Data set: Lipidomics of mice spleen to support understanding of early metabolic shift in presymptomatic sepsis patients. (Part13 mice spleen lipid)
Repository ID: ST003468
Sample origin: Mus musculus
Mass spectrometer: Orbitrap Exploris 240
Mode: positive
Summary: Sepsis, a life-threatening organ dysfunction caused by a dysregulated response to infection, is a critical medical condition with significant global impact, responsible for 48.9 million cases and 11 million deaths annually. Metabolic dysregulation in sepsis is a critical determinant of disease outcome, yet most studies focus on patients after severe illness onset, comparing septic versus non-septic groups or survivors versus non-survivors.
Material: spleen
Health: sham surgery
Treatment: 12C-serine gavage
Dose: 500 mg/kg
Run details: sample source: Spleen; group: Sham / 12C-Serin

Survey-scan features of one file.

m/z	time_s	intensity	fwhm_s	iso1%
305.841	836	2.1e6	3	-
305.591	836	2.0e6	4	-
1371.364	836	2.0e6	10	-
445.120	836	1.5e6	6	-
341.018	836	1.1e6	5	-
389.397	836	9.9e5	8	-
355.070	837	6.0e6	5	31
1367.259	837	4.1e6	4	87
429.089	837	1.9e6	6	-
1281.313	837	1.4e6	6	-
268.978	838	3.1e6	5	-
1162.284	838	2.7e6	5	-
1141.206	838	1.9e6	7	-
1234.358	838	1.5e6	4	-
281.051	838	1.5e6	5	-
801.685	838	5.6e6	5	57
299.062	838	4.8e6	6	24
936.306	838	4.1e6	3	71
1285.273	838	3.4e6	28	-
963.253	838	3.1e6	3	94
1287.271	838	2.9e6	16	61
260.338	838	9.7e5	3	-
1113.340	839	5.4e6	3	-
1082.377	839	5.0e6	3	97
1442.256	839	4.9e6	6	-
982.296	839	4.2e6	3	85
998.289	839	3.7e6	6	74
1279.225	839	2.7e6	2	96
1264.207	839	2.0e6	3	118
1278.224	839	1.9e6	2	-
565.648	839	1.6e6	3	-
1081.361	839	1.6e6	3	-
1250.225	839	1.6e6	5	-
1340.336	839	1.3e6	9	112
1026.317	839	1.3e6	3	78
1393.188	839	1.2e6	5	-
776.233	839	7.2e5	13	-
1324.323	840	5.5e6	6	84
1112.339	840	4.5e6	4	-
564.644	840	2.3e6	4	-
1327.316	840	1.5e6	14	-
1429.240	840	1.2e6	5	-
1116.341	840	4.1e6	8	-
1252.225	840	1.7e6	4	75
1310.300	840	1.4e6	3	-
1415.221	840	1.4e6	8	83
1308.295	840	1.3e6	5	-
1431.237	840	8.5e5	3	-
966.316	841	2.2e6	5	82
744.242	841	1.8e6	4	71
1159.366	841	1.2e6	3	93
1289.269	841	9.3e5	10	-
1314.297	841	6.2e5	5	-
803.286	841	6.1e5	3	-
1198.141	842	2.5e6	5	91
1177.036	842	1.3e6	3	-
1283.307	842	1.1e6	6	-
1248.288	842	7.6e5	3	-
1067.645	842	6.8e5	3	-
1329.309	842	5.7e5	5	-
1081.236	842	3.5e6	5	75
1117.338	842	3.3e6	8	90
1080.240	842	2.5e6	5	-
1095.216	842	2.0e6	5	105
1040.256	842	1.6e6	3	66
1372.362	842	1.6e6	8	101
1140.733	842	1.2e6	3	89
1178.384	842	1.2e6	3	-
1039.250	842	1.2e6	4	-
949.199	842	1.1e6	3	79
876.268	842	1.0e6	3	-
924.273	842	6.6e5	11	-
1402.241	842	6.2e5	7	-
1193.236	842	5.1e5	4	-
368.425	842	4.9e5	3	-
1203.226	843	5.0e6	4	-
1102.318	843	4.8e6	5	108
1202.225	843	4.1e6	4	-
1160.183	843	2.3e6	4	87
1159.185	843	1.9e6	4	-
1197.139	843	1.9e6	5	-
1079.234	843	1.9e6	3	-
708.512	843	1.9e6	14	53
722.528	843	1.5e6	14	-
666.687	843	1.3e6	5	46
1296.288	843	8.1e5	4	-
1346.238	843	8.0e5	8	-
1448.161	843	7.2e5	5	-
610.624	843	5.0e5	6	-
777.656	843	4.9e5	3	-
556.441	843	4.1e5	7	-
496.421	843	3.8e5	6	-
593.598	843	1.0e6	6	-
297.082	843	4.8e5	10	-
1404.236	843	4.3e5	4	-
966.226	844	4.6e6	4	95
1282.378	844	1.2e6	3	-
1132.276	844	7.3e5	7	102
1023.291	844	5.4e5	3	-
1001.287	845	1.6e6	3	-
